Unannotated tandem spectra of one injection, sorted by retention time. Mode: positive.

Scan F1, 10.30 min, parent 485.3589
strong (>30%): 485.359
medium (5-30%): 480.544 481.557 482.556
weak (<5%): 157.098 165.097 172.111 211.097 219.056 232.856 237.143 393.305 417.325 428.750 430.914 437.311 439.215 441.324 442.313 463.861 483.338 483.526

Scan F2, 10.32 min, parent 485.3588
strong (>30%): 485.361
weak (<5%): 159.037 163.155 196.207 197.042 219.066 231.195 248.196 294.872 346.953 348.289 418.330 423.139 440.367 450.072 452.004 480.547 482.548 482.810 483.333 483.496 483.544

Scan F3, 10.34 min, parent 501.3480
strong (>30%): 158.961 226.952 499.345 499.378 501.347
medium (5-30%): 149.093 163.071 179.098 184.892 205.083 209.149 227.953 228.967 252.883 253.894 279.739 291.108 344.189 362.928 373.236 391.280 480.259

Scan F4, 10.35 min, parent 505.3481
strong (>30%): 505.352
medium (5-30%): 391.244 463.379 503.363
weak (<5%): 105.072 161.092 184.891 205.084 206.081 247.133 249.145 252.885 279.196 336.273 373.248 408.018 463.324 464.377 467.806 491.417 502.486 503.320

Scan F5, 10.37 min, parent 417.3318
strong (>30%): 315.226 316.232 417.330
medium (5-30%): 149.094 159.117 173.131 186.772 216.925 220.822 220.934 229.069 236.240 274.227 292.240 297.245 303.225 347.176 372.337 376.366 382.331 398.367 415.280

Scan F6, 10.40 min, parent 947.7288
strong (>30%): 485.358 486.360
medium (5-30%): 108.950 137.053 226.950 331.151 351.976 426.729 433.216 444.872 464.346 481.548 487.361 488.380 494.555 531.380 566.878 583.436 585.250 605.369 722.828 947.727

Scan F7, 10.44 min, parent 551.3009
strong (>30%): 551.300
medium (5-30%): 219.096 220.098 389.236 421.199 435.218 449.227 450.237 477.265 485.358 523.310 524.306 548.328 549.397
weak (<5%): 239.153 291.245 479.261 491.394 507.266 509.313 522.296 525.306

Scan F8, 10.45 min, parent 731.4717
strong (>30%): 361.195 417.263 731.466
medium (5-30%): 201.929 261.725 275.157 276.164 283.010 333.210 361.810 362.203 405.257 418.259 430.745 524.816 526.872 541.400 606.002 627.427 713.468 727.514 729.501

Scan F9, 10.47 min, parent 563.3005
strong (>30%): 563.302
medium (5-30%): 226.952 294.936 362.929 430.911 461.230 535.298 561.411
weak (<5%): 420.249 420.885 433.196 434.245 435.248 447.217 485.368 495.318 515.859 517.251 534.269 536.286 548.278 560.408

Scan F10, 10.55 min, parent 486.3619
strong (>30%): 486.362
medium (5-30%): 179.100 186.887 191.183 200.953 216.926 221.129 280.136 296.080 303.819 352.795 352.896 355.037 371.803 379.658 396.252 396.826 417.341 443.376 449.372 466.407 483.449

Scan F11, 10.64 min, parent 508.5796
strong (>30%): 469.366 508.581
medium (5-30%): 221.988 270.312 276.244 286.325 340.157 376.256 395.229 463.373 465.389 467.309 470.369 505.387
weak (<5%): 97.094 180.113 256.261 284.808 441.285 471.364 491.413 492.720

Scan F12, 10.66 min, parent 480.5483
strong (>30%): 480.550
medium (5-30%): 215.074
weak (<5%): 116.105 147.062 158.969 208.134 213.015 221.188 225.146 228.268 256.304 298.313 380.878 385.313 431.213 440.295 441.300 445.779 446.149 477.392 478.253 478.495

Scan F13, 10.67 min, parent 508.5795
strong (>30%): 508.582
medium (5-30%): 226.945 371.155 432.794 464.383 465.358 469.369 470.371 505.356
weak (<5%): 57.003 140.078 244.827 306.897 346.792 366.323 440.354 444.310 471.375 471.816 485.362 489.805 491.348

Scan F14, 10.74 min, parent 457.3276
strong (>30%): 457.328
medium (5-30%): 205.128 252.874 321.869 357.272 412.363 417.306 438.978 441.379 455.342
weak (<5%): 175.021 320.866 325.019 335.162 362.343 393.238 409.353 415.359 435.336 436.275 454.772 455.413

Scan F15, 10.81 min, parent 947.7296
strong (>30%): 485.360 486.360
medium (5-30%): 158.965 222.252 226.950 242.168 261.108 284.093 289.215 430.904 485.278 487.365 489.353 495.571 497.419 522.611 539.373 548.364 817.573 828.507 848.859 947.741

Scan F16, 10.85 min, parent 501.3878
strong (>30%): 226.950 388.844
medium (5-30%): 79.898 128.127 139.146 158.962 163.114 167.067 184.885 185.894 218.929 227.955 230.946 252.874 294.930 297.996 362.927 399.282 430.906 455.398 477.061 498.471

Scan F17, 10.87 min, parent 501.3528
strong (>30%): 226.952 362.928
medium (5-30%): 107.088 158.963 163.940 173.073 178.985 182.890 184.889 215.103 219.138 227.958 235.056 249.042 252.872 271.196 294.941 320.863 363.050 389.860 499.368 499.516

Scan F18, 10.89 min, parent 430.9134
strong (>30%): 226.951
medium (5-30%): 158.965 160.965 173.055 184.889 220.144 225.788 227.949 231.918 276.287 294.939 303.842 324.247 333.276 362.925 387.241 388.354 388.856 411.362 428.308 428.396 429.321

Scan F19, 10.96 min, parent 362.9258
strong (>30%): 158.964 226.951
medium (5-30%): 105.856 140.052 179.106 223.158 229.078 235.124 252.886 263.126 295.081 305.361 309.916 315.046 316.273 322.973 360.252 360.320 361.147 361.186 361.234 361.251

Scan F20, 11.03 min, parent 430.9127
strong (>30%): 226.951
medium (5-30%): 90.975 117.954 132.854 149.094 158.961 184.891 187.155 210.224 227.960 228.963 228.999 257.106 290.139 294.940 321.182 342.300 362.933 370.053 408.832 428.313 429.364

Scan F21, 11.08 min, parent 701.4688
strong (>30%): 226.950 362.928 430.915 701.478
medium (5-30%): 90.973 158.962 227.848 294.936 338.940 431.919 498.902 558.410 559.419 566.887 587.332 634.878 669.463 684.462 684.517 698.427 698.489 699.552

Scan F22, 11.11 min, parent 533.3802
strong (>30%): 533.380
medium (5-30%): 159.099 205.079 226.951 270.312 284.291 284.325 298.172 299.304 318.793 331.234 332.238 349.910 362.928 373.258 390.240 438.506 448.380 479.512 530.527 531.356 531.392

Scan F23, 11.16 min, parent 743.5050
strong (>30%): 743.506
medium (5-30%): 173.050 217.105 231.155 319.189 492.266 496.424 497.438 658.470 741.487
weak (<5%): 109.094 193.191 227.953 345.203 355.303 552.423 555.247 647.314 651.387 681.468 728.549 739.504

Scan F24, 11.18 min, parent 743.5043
strong (>30%): 743.507
weak (<5%): 169.088 203.115 209.075 211.198 226.952 241.015 247.826 257.152 263.158 286.147 298.297 321.166 347.239 496.485 503.588 566.891 631.377 645.802 655.443 724.542 741.519

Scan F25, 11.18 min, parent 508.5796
strong (>30%): 508.581
medium (5-30%): 169.153 226.954 256.282 282.152 292.264 306.891 308.800 329.325 343.138 364.365 381.950 420.854 469.359 470.359 471.696 489.812 502.445 503.606 505.384 505.421 506.566

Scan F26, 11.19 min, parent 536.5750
strong (>30%): 536.576
medium (5-30%): 102.096 155.190 200.950 205.078 226.951 235.238 284.297 308.230 318.793 322.205 336.921 352.810 376.122 389.392 469.822 470.367 533.324 533.381 533.817 534.326 534.389

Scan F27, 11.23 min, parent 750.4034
strong (>30%): 709.380 710.380 711.385
medium (5-30%): 226.951 694.348 712.388 713.381 747.514 748.528
weak (<5%): 108.081 158.961 200.961 271.092 319.228 325.212 362.931 476.432 645.477 747.463 747.616 747.851 748.858

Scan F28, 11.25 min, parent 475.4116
strong (>30%): 475.410
weak (<5%): 135.003 200.955 226.952 252.879 270.980 305.923 306.791 307.109 339.702 354.818 388.727 389.897 391.991 440.253 442.373 456.235 472.329 472.486 473.354 473.393 473.466

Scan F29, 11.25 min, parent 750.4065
strong (>30%): 709.379 710.379 711.378
medium (5-30%): 465.303 693.352 694.347 695.348 709.261 712.383 713.378 713.397 746.852 748.552
weak (<5%): 275.110 282.284 496.450 566.360 566.891 693.403 711.503 737.524 747.595

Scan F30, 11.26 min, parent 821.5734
strong (>30%): 821.571
medium (5-30%): 213.047 215.003 226.953 229.132 305.210 337.139 373.273 407.280 408.241 437.298 438.288 488.809 547.402 547.833 548.387 553.333 688.269 693.460 729.493 792.651 817.577

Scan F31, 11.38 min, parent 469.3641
strong (>30%): 466.535 467.537 469.368
medium (5-30%): 467.283
weak (<5%): 126.854 130.959 203.072 257.207 258.889 263.130 284.850 352.810 423.414 425.386 427.108 431.335 466.324 466.372 466.472 467.238 467.331 467.370

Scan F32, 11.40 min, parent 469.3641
strong (>30%): 469.366
medium (5-30%): 466.535 467.536
weak (<5%): 107.109 171.191 214.217 226.953 252.874 263.148 265.962 301.699 327.067 336.926 393.775 404.919 425.164 431.336 449.848 457.398 466.841 467.291 467.785

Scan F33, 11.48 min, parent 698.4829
strong (>30%): 226.950 430.913 698.479
medium (5-30%): 158.962 191.104 294.943 304.227 309.278 311.293 362.926 373.270 403.167 416.341 431.962 467.262 517.501 531.177 566.883 583.388 614.501 695.356 695.484

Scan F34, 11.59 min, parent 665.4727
strong (>30%): 226.951 665.471
medium (5-30%): 158.966 194.122 223.133 253.104 282.314 311.286 339.188 354.166 362.925 392.905 430.911 504.345 521.396 605.439 619.299 662.451 662.500 662.745 663.470 663.480

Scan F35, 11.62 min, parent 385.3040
strong (>30%): 385.304
medium (5-30%): 101.077 145.169 146.115 211.143 214.768 226.957 247.062 300.218 307.120 308.100 313.342 319.314 323.156 328.329 340.279 365.323 379.115 382.261 383.225 383.273 383.333

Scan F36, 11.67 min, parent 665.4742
strong (>30%): 665.474
medium (5-30%): 158.966 188.088 204.108 216.917 226.950 294.935 341.171 362.925 430.910 647.465 662.451 662.524 663.468 663.508
weak (<5%): 105.069 225.143 249.222 399.260 443.347 661.478 662.751

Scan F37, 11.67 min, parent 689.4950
strong (>30%): 686.443 689.495
medium (5-30%): 161.059 169.127 177.097 183.139 205.122 216.929 227.133 227.950 301.180 313.211 347.183 393.254 420.788 420.898 498.971 556.792 607.463 625.485 685.457 687.509

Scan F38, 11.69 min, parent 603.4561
strong (>30%): 601.440 603.457
medium (5-30%): 226.949 291.194 319.220 430.917 600.474
weak (<5%): 96.040 158.960 193.116 235.131 259.166 265.958 281.148 282.311 351.252 373.234 378.672 469.945 498.910 598.277 599.895

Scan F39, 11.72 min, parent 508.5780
strong (>30%): 508.581
medium (5-30%): 279.168 280.172 506.469
weak (<5%): 226.953 284.339 294.951 365.372 371.884 373.213 378.909 413.285 426.474 437.523 453.798 469.354 478.250 478.550 487.822 506.333 506.541 506.569

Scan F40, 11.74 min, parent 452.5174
strong (>30%): 452.519
medium (5-30%): 135.054 187.037 226.953 385.307 450.363
weak (<5%): 184.884 185.046 216.917 241.271 242.278 279.350 298.922 308.331 315.011 318.994 324.327 362.922 410.361 411.317 450.326 450.443

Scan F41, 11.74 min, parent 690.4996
strong (>30%): 377.229 433.255 625.480 626.495 687.447 690.500
medium (5-30%): 156.990 218.924 226.948 227.112 237.763 241.045 245.126 313.272 378.235 411.306 434.256 437.182 642.447 653.385 686.446 687.496

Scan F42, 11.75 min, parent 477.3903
strong (>30%): 209.233 242.283 244.917 252.257 256.259 256.304 294.800 303.711 324.327 388.206 421.221 433.342 435.378 438.490 440.321 474.298 474.428 475.327 475.370 475.510 477.392
medium (5-30%): 474.489

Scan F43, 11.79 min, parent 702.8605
strong (>30%): 226.951 430.913
medium (5-30%): 158.966 190.902 228.964 229.175 237.118 292.029 294.935 328.253 339.237 362.925 391.259 419.287 431.915 432.915 491.318 498.907 566.888 622.367 699.675 700.492

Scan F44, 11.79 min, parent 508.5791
strong (>30%): 508.579
medium (5-30%): 226.950 268.291 301.167 451.792 491.552 505.521 506.326 506.557
weak (<5%): 256.307 260.125 279.164 284.296 372.867 432.359 437.294 464.513 468.382 479.657 494.703 505.281 506.459

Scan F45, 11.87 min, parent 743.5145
strong (>30%): 495.437 586.446 743.509
medium (5-30%): 226.949 262.179 285.235 362.911 399.296 472.896 496.442 517.408 561.432 581.453 587.455 608.924 676.625 688.005 725.495 735.426 740.525 740.643 741.476

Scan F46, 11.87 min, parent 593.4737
strong (>30%): 593.473
medium (5-30%): 208.002 222.154 251.032 269.335 283.270 283.319 294.942 352.331 363.301 366.385 427.300 433.772 450.507 492.571 494.564 549.415 558.637 590.530 590.844 591.593
weak (<5%): 341.359

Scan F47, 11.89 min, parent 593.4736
strong (>30%): 593.477
weak (<5%): 158.966 184.894 226.956 252.880 254.297 269.035 275.198 287.148 292.969 362.275 382.288 388.850 445.386 494.573 511.511 522.208 555.844 556.464 589.415 590.414 591.462

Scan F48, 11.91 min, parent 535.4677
strong (>30%): 535.467
medium (5-30%): 105.069 129.075 158.959 198.808 228.229 279.771 284.289 285.318 318.795 351.303 432.921 453.319 453.781 467.162 492.238 494.535 521.560 532.539 533.327 533.516 533.552

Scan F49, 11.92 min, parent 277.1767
strong (>30%): 277.176
medium (5-30%): 140.054 142.118 212.808 219.111 245.936 260.208 266.165 275.129

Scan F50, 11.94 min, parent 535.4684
strong (>30%): 535.469
medium (5-30%): 158.969 226.954 254.284 256.266 262.854 284.288 294.945 308.303 311.171 366.902 420.824 453.789 488.286 493.543 494.558 532.545 533.359 533.427 533.468 533.549 533.834

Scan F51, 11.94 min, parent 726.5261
strong (>30%): 685.434 686.439
medium (5-30%): 687.443
weak (<5%): 119.084 122.068 218.923 320.855 547.382 641.469 685.532 688.443 703.435 704.421 723.480 723.516 726.528

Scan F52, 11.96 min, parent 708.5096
strong (>30%): 495.266 496.270 551.326 663.452 708.511
medium (5-30%): 180.063 211.140 226.950 237.189 309.201 383.144 439.206 440.209 494.550 552.335 607.392 608.398 664.457 665.453 705.384 705.470 705.527

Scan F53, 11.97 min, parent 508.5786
strong (>30%): 508.580
medium (5-30%): 140.965 158.961 219.212 226.950 254.255 257.295 279.170 284.288 306.889 328.274 352.390 371.147 373.036 423.325 443.329 448.410 469.377 477.976 505.465 506.467 506.583

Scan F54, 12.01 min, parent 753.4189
strong (>30%): 685.432 686.434 709.377 710.380 711.379 712.381
medium (5-30%): 94.063 169.097 226.946 338.235 423.780 447.899 687.434 687.975 693.339 696.339 709.641 713.388 734.569 750.558 751.563 753.421

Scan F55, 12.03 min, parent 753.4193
strong (>30%): 685.432 686.431 709.374 710.380 711.377 712.379
medium (5-30%): 157.012 219.102 226.950 259.094 431.918 437.195 447.905 687.438 688.459 693.337 695.346 713.375 750.506 751.547 751.604 753.418

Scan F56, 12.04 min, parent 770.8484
strong (>30%): 226.950 430.908 498.901
medium (5-30%): 90.978 106.915 108.078 109.083 146.119 158.962 362.922 407.271 416.224 431.923 432.909 473.081 499.914 566.882 567.945 634.870 661.295 671.091 702.865

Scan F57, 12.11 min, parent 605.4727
strong (>30%): 603.422 605.476
medium (5-30%): 110.040 146.113 174.010 182.088 208.112 222.158 235.132 283.320 284.282 286.306 298.286 306.249 347.180 362.911 391.827 496.387 510.909 520.582 587.468 588.636

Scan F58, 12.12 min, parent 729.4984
strong (>30%): 685.437 686.440
medium (5-30%): 687.442
weak (<5%): 688.448 727.526 729.508

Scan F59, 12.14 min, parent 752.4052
strong (>30%): 709.373 710.382 711.372 712.373
medium (5-30%): 226.948 379.953 408.259 430.915 431.409 441.333 548.855 594.842 685.430 686.437 687.424 688.375 693.339 709.485 713.375 714.387 748.854 750.515

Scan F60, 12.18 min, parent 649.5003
strong (>30%): 519.363 649.495
medium (5-30%): 158.966 191.131 211.052 226.951 235.126 284.293 321.241 337.224 407.282 423.315 447.372 508.391 520.369 553.064 645.468 646.460 646.537 646.686 647.430 647.534

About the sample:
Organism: Cyanobacteria
MS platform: maXis
Preparation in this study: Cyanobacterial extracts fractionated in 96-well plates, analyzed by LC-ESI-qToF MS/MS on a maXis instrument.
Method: LC-ESI-qToF MS/MS, maXis
Title: Cyanobacteria
